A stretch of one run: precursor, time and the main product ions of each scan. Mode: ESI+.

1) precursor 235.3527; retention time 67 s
> 40 %	175.097 189.124 215.106 217.132
10–40 %	159.102 161.029 173.104 191.106 193.020 207.083

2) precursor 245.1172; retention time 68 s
> 40 %	199.133 201.103 217.100 227.128
10–40 %	173.101 175.126 185.119 189.040 203.079 209.115

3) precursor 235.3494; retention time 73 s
> 40 %	175.096 215.110 217.131
10–40 %	147.043 161.102 173.140 187.113 189.135 191.102 199.127

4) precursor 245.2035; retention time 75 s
> 40 %	185.122 189.048 199.113 217.059 227.127
10–40 %	157.055 171.128 173.039 175.057 203.086

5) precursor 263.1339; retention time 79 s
> 40 %	199.129 245.131
10–40 %	143.053 159.089 189.131 197.113 203.093 207.056 227.120 242.991

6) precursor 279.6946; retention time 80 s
> 40 %	121.147 173.016 180.114 205.192 208.047 218.150 260.179 261.098
10–40 %	177.074 242.208

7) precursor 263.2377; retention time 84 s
> 40 %	199.120 227.090 245.132
10–40 %	149.098 157.064 163.144 173.097 189.099 207.052 217.105

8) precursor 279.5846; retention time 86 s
> 40 %	180.023 261.158 263.082
10–40 %	148.983 205.107 208.054 233.068 243.138 260.233 277.801

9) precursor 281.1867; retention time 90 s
> 40 %	180.037 205.112 263.150
10–40 %	173.046 220.084 231.099 245.048 247.216 261.171 265.221

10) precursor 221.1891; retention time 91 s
> 40 %	111.061 119.053 161.114 177.033 201.048
10–40 %	121.115 192.106 202.020 202.184 204.053

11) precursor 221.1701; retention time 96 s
> 40 %	137.109 149.117 161.178 192.047 200.935 201.201 203.107
10–40 %	185.147 191.241 197.865

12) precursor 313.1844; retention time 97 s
> 40 %	123.125 137.135 149.037 239.140 246.928 250.991 253.075 257.238 293.853 295.250

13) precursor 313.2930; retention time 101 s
> 40 %	257.198 295.166 295.942 297.155
10–40 %	209.139 219.138 220.187 233.025 253.091 289.742

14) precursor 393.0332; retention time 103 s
> 40 %	149.017 268.143
10–40 %	251.054 267.087 269.216 279.083 323.218 375.142 375.914 376.327

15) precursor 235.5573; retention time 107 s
> 40 %	189.139 217.117
10–40 %	147.069 161.110 163.141 175.109 176.023 207.008 216.133 220.075

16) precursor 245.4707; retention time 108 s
> 40 %	185.141 199.152 203.083 217.112 227.053
10–40 %	157.129 161.107 173.090 175.203 209.031

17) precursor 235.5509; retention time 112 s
> 40 %	189.156 217.172
10–40 %	147.087 161.074 175.148 176.005 191.120 199.147 207.190 216.178

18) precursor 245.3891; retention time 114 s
> 40 %	199.094 217.113 227.137
10–40 %	159.030 175.157 177.128 185.081 187.138 189.112 203.049

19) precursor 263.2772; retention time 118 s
> 40 %	199.147 227.059 245.110
10–40 %	159.133 177.136 185.105 189.149 203.154 207.091 217.115

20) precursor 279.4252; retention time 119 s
> 40 %	180.060 204.922 218.224 236.094 242.117 243.014 260.136 261.041
10–40 %	137.157 173.076

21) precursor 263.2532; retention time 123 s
> 40 %	199.141 217.092 227.094 245.099
10–40 %	143.072 161.090 163.108 177.045 189.060 220.053

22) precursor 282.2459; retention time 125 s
> 40 %	205.066
10–40 %	163.126 179.997 219.997 231.008 247.248 263.080 264.160 265.173
≤ 10 %	206.054

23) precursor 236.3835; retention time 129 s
> 40 %	189.117 217.121
10–40 %	147.005 161.130 175.180 176.110 193.191 199.138 207.135 218.133

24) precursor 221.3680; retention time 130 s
> 40 %	111.064 131.053 149.097 150.052 162.053 163.178 175.976 201.055 201.802 203.085

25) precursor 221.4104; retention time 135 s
> 40 %	111.011 133.147 163.022 165.147 191.084 196.928 200.893 201.110 203.047 204.022

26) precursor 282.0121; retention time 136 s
> 40 %	205.077
10–40 %	180.040 206.051 220.043 245.159 247.195 263.140 265.322
≤ 10 %	135.089 238.096

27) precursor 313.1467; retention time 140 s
> 40 %	197.044 205.078 237.162 239.036 241.136 253.117 277.099 294.236 296.100
10–40 %	111.085

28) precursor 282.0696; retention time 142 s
> 40 %	205.082 263.149
10–40 %	180.079 206.107 220.049 235.030 245.164 247.154 264.021 265.188

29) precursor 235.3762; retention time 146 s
> 40 %	173.043 175.140 215.129 217.081
10–40 %	147.110 161.107 189.061 191.063 199.126 207.079

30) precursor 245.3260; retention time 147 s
> 40 %	159.062 161.062 171.109 175.112 199.116 209.058 215.065 217.113 227.081
10–40 %	185.024

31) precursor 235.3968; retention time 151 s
> 40 %	173.124 175.112 215.101 217.132
10–40 %	176.154 187.101 189.124 191.119 199.136 207.052

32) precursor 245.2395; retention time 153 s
> 40 %	199.157 217.100 227.126
10–40 %	159.110 173.148 185.096 189.070 201.123 203.115 215.139

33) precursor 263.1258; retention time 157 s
> 40 %	227.064 245.122
10–40 %	161.113 171.129 189.071 199.112 207.112 217.113 220.013 234.980

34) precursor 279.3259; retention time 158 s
> 40 %	149.072 180.053 217.210 243.178 245.182 259.182 260.181 262.207
10–40 %	163.113 242.145

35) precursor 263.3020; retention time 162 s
> 40 %	199.165 227.096 245.110
10–40 %	133.075 161.144 171.048 177.053 189.087 217.136 234.976

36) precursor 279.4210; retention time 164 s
> 40 %	149.013 180.026 218.241 236.117 243.224 260.155
10–40 %	173.047 235.254 259.107 261.030

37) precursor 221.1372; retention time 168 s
> 40 %	200.897 201.073 201.974 208.897
10–40 %	125.113 159.041 161.049 192.026 193.036 203.039

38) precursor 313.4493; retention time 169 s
> 40 %	145.026 177.052 188.019
10–40 %	109.082 171.181 255.022 257.132 296.110 297.252 299.053

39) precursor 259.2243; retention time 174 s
> 40 %	163.177 173.935 180.002 187.108 201.180 231.025 240.231 241.063
10–40 %	121.022 257.081

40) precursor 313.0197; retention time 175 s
> 40 %	145.057 177.010 188.033
10–40 %	189.055 225.269 277.118 283.948 293.094 294.153 295.074

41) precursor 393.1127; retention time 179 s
> 40 %	149.068 268.117
10–40 %	199.093 237.178 251.143 269.135 375.052 376.182 377.298 379.845

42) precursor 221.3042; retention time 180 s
> 40 %	121.049 154.928 201.015
10–40 %	121.897 147.178 165.085 190.118 191.116 192.158 202.050

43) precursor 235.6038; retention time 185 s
> 40 %	189.169 217.123
10–40 %	147.075 161.152 163.076 175.071 176.106 189.931 199.137 207.070

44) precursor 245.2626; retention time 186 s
> 40 %	185.099 199.108 217.111 227.065
10–40 %	120.075 159.080 189.088 197.137 201.055 215.051

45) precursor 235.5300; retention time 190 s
> 40 %	189.147 217.127
10–40 %	133.111 147.128 161.083 163.126 175.124 176.113 199.128 207.021

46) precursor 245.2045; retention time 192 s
> 40 %	199.189 215.124 217.125 227.141
10–40 %	120.043 159.097 161.156 173.028 189.124 203.027

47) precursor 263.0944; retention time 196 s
> 40 %	227.090 245.172
10–40 %	161.182 163.186 189.109 199.085 207.034 233.849 234.972 243.102

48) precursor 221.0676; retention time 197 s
> 40 %	201.041 202.109
10–40 %	107.034 159.062 160.059 191.082 202.874 203.166
≤ 10 %	122.022 192.117

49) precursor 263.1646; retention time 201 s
> 40 %	227.049 245.118
10–40 %	171.071 177.030 189.078 199.062 203.100 207.056 234.008 243.085

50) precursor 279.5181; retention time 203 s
> 40 %	180.038 260.135 261.124
10–40 %	149.114 173.133 207.996 218.098 220.093 233.132 243.138

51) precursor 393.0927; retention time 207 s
> 40 %	149.015 167.014 251.128 268.160
10–40 %	267.132 269.170 279.010 332.975 334.162 374.136

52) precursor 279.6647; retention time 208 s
> 40 %	173.114 180.025 218.195 260.193 261.205 263.239
10–40 %	177.062 217.022 242.161 243.091

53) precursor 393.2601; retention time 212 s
> 40 %	300.056
10–40 %	216.090 301.100 361.087 375.089
≤ 10 %	217.100 333.095 343.064 362.099 376.085

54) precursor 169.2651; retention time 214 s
> 40 %	110.930 151.049

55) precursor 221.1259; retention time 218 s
> 40 %	111.027 159.064 165.190 175.060 201.030 218.928
10–40 %	118.119 148.116 178.029 197.928

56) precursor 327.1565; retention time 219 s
> 40 %	307.099
10–40 %	133.072 191.070 308.091 311.076
≤ 10 %	265.082 283.082 291.257 293.132 309.099

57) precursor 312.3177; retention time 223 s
> 40 %	145.073 177.044 188.030
≤ 10 %	117.110 146.058 175.070 176.093 178.053 189.059

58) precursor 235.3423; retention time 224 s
> 40 %	173.164 175.094 215.170 217.160
10–40 %	161.100 187.090 189.152 191.168 207.039 220.064

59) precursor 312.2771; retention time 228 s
> 40 %	145.094 177.044 188.026
10–40 %	293.052 293.960
≤ 10 %	117.095 146.015 178.103 233.116 283.157

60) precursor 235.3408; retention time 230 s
> 40 %	173.133 175.072 215.101 217.138
10–40 %	147.057 149.022 161.136 199.156 207.108 216.050

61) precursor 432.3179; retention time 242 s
> 40 %	403.114 415.210
10–40 %	416.202
≤ 10 %	397.193 404.064 413.199

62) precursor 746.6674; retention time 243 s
> 40 %	682.262 683.242
10–40 %	684.240 698.836 700.043 700.776 709.988 726.805 726.985 727.587

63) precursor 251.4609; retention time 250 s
> 40 %	215.118 233.163
10–40 %	109.100 205.070 207.056 217.065 219.116 223.084 232.066 234.292

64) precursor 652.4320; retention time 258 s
> 40 %	244.094 440.160
10–40 %	441.209
≤ 10 %	245.132 409.260 605.792 614.904 616.902 633.180 635.213

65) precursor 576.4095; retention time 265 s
> 40 %	211.123 251.132 326.177 461.276
10–40 %	183.159 252.144 327.180 439.244 462.228 557.044

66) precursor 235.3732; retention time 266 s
> 40 %	173.091 175.117 189.118 215.131 217.132
10–40 %	159.101 187.121 191.096 199.081 207.044

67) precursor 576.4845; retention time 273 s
> 40 %	251.109 326.163 461.229
10–40 %	183.138 211.155 439.253 462.247
≤ 10 %	557.016 558.027 559.037

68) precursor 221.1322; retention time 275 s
> 40 %	175.117 201.018 203.077
10–40 %	146.147 163.213 165.053 177.991 191.084 193.020 204.023

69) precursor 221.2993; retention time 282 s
> 40 %	147.133 163.122
10–40 %	109.115 145.021 152.084 160.932 173.084 191.053 195.960 201.100

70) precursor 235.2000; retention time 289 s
> 40 %	191.032
10–40 %	173.092 175.073 215.112 217.088
≤ 10 %	147.082 161.079 189.079 199.105 207.140

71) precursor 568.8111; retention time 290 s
> 40 %	230.066 329.125
10–40 %	378.118 523.075 532.130 549.034 549.862 550.166 551.162 552.084

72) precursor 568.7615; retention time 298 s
> 40 %	523.023 549.043 549.997 550.953 551.968
10–40 %	487.036 507.042 533.155 534.016 551.174

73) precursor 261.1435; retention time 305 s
> 40 %	217.049 219.021 243.034
10–40 %	233.011
≤ 10 %	191.072 215.106 231.106 240.961

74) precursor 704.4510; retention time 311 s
> 40 %	529.053 531.049
10–40 %	530.059 532.029
≤ 10 %	493.028 495.041 511.039 513.051 513.983 533.068

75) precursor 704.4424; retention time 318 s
> 40 %	529.057 531.051
10–40 %	513.047 530.013 532.066
≤ 10 %	493.106 495.046 533.031 657.068 686.074

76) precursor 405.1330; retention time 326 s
> 40 %	247.134
10–40 %	248.095 387.138
≤ 10 %	265.151 359.160 388.186

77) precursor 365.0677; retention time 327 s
> 40 %	329.180 347.189
10–40 %	311.196 330.205 345.212 348.189
≤ 10 %	187.139 312.193 327.163 346.121

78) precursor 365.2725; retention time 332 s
> 40 %	329.191 347.175
10–40 %	311.174 330.163 348.195
≤ 10 %	189.145 312.165 345.151

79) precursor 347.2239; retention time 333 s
> 40 %	329.189
10–40 %	187.137 189.174 311.198 330.164
≤ 10 %	147.085 203.138 221.128 293.137 327.179

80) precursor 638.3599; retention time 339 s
> 40 %	619.984
10–40 %	539.984 557.996 558.993 601.985 603.065 621.009
≤ 10 %	478.018 504.000 522.050

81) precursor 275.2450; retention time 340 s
> 40 %	257.034
10–40 %	239.062 257.992
≤ 10 %	229.062

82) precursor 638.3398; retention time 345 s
> 40 %	620.007
10–40 %	558.048 601.985 621.005
≤ 10 %	478.026 504.029 540.037 559.038 603.048 621.968

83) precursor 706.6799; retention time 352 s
> 40 %	560.353
10–40 %	398.304 399.351 561.304
≤ 10 %	380.358 530.005 532.095 562.336

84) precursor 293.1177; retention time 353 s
> 40 %	257.043 273.036 275.050
≤ 10 %	229.086 231.119 239.044 247.074 258.107 274.072 276.069

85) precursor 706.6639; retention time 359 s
> 40 %	398.343 560.324
10–40 %	343.112 529.062 530.072 531.023 532.080 561.369 687.008 688.028

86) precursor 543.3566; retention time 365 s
> 40 %	324.994
10–40 %	326.001 499.038
≤ 10 %	278.986 309.963 515.007 525.091

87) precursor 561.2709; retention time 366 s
> 40 %	324.978 499.049 514.982 542.990
10–40 %	453.066 471.080 497.028 516.041 517.082 544.014

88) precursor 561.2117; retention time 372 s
> 40 %	324.986 515.060 543.018
10–40 %	453.009 471.085 481.079 497.028 499.017 516.036 544.042

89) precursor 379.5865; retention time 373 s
> 40 %	325.151 343.153 361.102
10–40 %	201.073 215.086 219.111 297.197 307.090 344.146 362.160

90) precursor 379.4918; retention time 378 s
> 40 %	343.172 347.142 361.167
10–40 %	201.103 297.170 325.134 329.143 362.155
≤ 10 %	215.144 219.154

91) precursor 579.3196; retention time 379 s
> 40 %	533.008
10–40 %	471.069 517.067 534.003 561.002
≤ 10 %	473.050 487.037 499.026 515.103 563.044

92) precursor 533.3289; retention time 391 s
> 40 %	453.024 471.025 489.021 496.997 515.016
10–40 %	284.977 454.021 487.057 497.961 515.995

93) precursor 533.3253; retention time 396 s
> 40 %	285.007 497.014 515.016
10–40 %	453.060 454.055 471.070 487.067 489.023 498.015 516.053

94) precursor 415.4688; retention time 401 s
> 40 %	302.110 312.138
10–40 %	303.158 313.143
≤ 10 %	199.079 217.067 238.138 304.077 330.195 358.154

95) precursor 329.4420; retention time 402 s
> 40 %	293.170 311.182
10–40 %	145.121 147.162 187.164 189.163 251.114 294.119 312.191
≤ 10 %	221.116

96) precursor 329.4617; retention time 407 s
> 40 %	293.141 311.166
10–40 %	187.158 189.156 273.123 312.166
≤ 10 %	247.127 251.126 275.161 294.165

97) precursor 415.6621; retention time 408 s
> 40 %	302.127 304.138
10–40 %	219.046 238.116 303.082 312.125
≤ 10 %	134.120 313.170 329.146 330.101

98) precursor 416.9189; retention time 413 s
> 40 %	302.149 304.152 312.145
10–40 %	199.114 219.094 238.143 303.114 313.162 330.151
≤ 10 %	305.113

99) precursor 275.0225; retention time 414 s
> 40 %	237.167 255.089 256.978
10–40 %	209.109 213.011 219.087 227.081 229.042 256.054 258.045

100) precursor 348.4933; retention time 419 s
> 40 %	329.158
10–40 %	221.082 311.177 330.175 331.191
≤ 10 %	203.104 251.138 295.191 312.145 313.173

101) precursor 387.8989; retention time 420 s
> 40 %	229.111 369.154
10–40 %	162.968 230.092 231.147 370.205 371.138
≤ 10 %	247.116

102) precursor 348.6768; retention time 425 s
> 40 %	329.175
10–40 %	221.103 311.179 330.203 331.185
≤ 10 %	185.134 189.137 251.134 289.087 313.187

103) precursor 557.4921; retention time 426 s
> 40 %	307.015
10–40 %	308.009 540.997
≤ 10 %	472.975 512.997 530.993

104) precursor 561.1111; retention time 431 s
> 40 %	341.017 497.064 515.064 525.061 543.003
10–40 %	501.037 516.045 517.090 526.006 544.039

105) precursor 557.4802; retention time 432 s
> 40 %	307.040 540.973
10–40 %	308.023 539.048
≤ 10 %	495.010 497.043 511.009 513.031 515.067 531.043

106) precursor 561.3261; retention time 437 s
> 40 %	340.996 515.026 525.026 543.020
10–40 %	489.114 497.023 516.036 517.066 525.992 543.983

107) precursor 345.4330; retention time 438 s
> 40 %	287.143 309.142 327.169
10–40 %	291.175 299.160 328.153
≤ 10 %	145.090 187.128 203.135 281.212

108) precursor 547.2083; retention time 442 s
> 40 %	275.004
10–40 %	217.045 273.029 275.984 461.054 469.030 529.006
≤ 10 %	500.998 511.024 530.033

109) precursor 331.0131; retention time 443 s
> 40 %	293.153 295.182 311.141 313.171
10–40 %	187.109 189.172 201.120 207.045 235.146 312.128

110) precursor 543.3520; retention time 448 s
> 40 %	245.016 299.007 515.007 525.016
10–40 %	175.016 203.013 246.020 297.030 300.015 516.045

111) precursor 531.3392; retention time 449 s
> 40 %	259.036 272.983
10–40 %	217.026 260.100 445.099 485.051 513.036
≤ 10 %	245.031 467.072 486.053

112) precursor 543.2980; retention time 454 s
> 40 %	245.017 299.028
10–40 %	175.048 203.015 246.045 297.013 515.032 516.011 523.976 525.003

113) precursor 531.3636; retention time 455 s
> 40 %	259.040 273.001
10–40 %	217.030 259.986 445.081 513.008
≤ 10 %	274.046 446.037 514.020 515.057

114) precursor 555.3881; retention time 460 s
> 40 %	526.988
10–40 %	437.025 451.021 469.018 483.057 527.995
≤ 10 %	438.004 441.052 511.074 529.049

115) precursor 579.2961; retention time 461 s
> 40 %	497.078 499.054 515.008 533.026 542.991 545.001 560.247 561.098
10–40 %	219.054 525.000

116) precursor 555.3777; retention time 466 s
> 40 %	527.000
10–40 %	437.055 451.034 469.084 483.078 511.049 528.003
≤ 10 %	441.091 513.082 529.029

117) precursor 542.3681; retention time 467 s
> 40 %	523.038
10–40 %	523.982 525.003
≤ 10 %	245.028 299.060 497.046 498.118 515.026 525.944

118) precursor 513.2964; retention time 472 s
> 40 %	469.035 495.007
10–40 %	441.059 457.069 467.047 470.063 485.047 486.019 496.030
≤ 10 %	439.040

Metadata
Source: Fungi
MS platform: amaZon X
Study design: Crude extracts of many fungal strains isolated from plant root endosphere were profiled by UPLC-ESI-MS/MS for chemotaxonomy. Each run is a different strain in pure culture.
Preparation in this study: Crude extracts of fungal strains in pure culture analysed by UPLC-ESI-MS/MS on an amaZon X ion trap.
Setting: root endosphere isolate
Material: crude extract of pure fungal culture
Method: UPLC-ESI-MS/MS, amaZon X
Study: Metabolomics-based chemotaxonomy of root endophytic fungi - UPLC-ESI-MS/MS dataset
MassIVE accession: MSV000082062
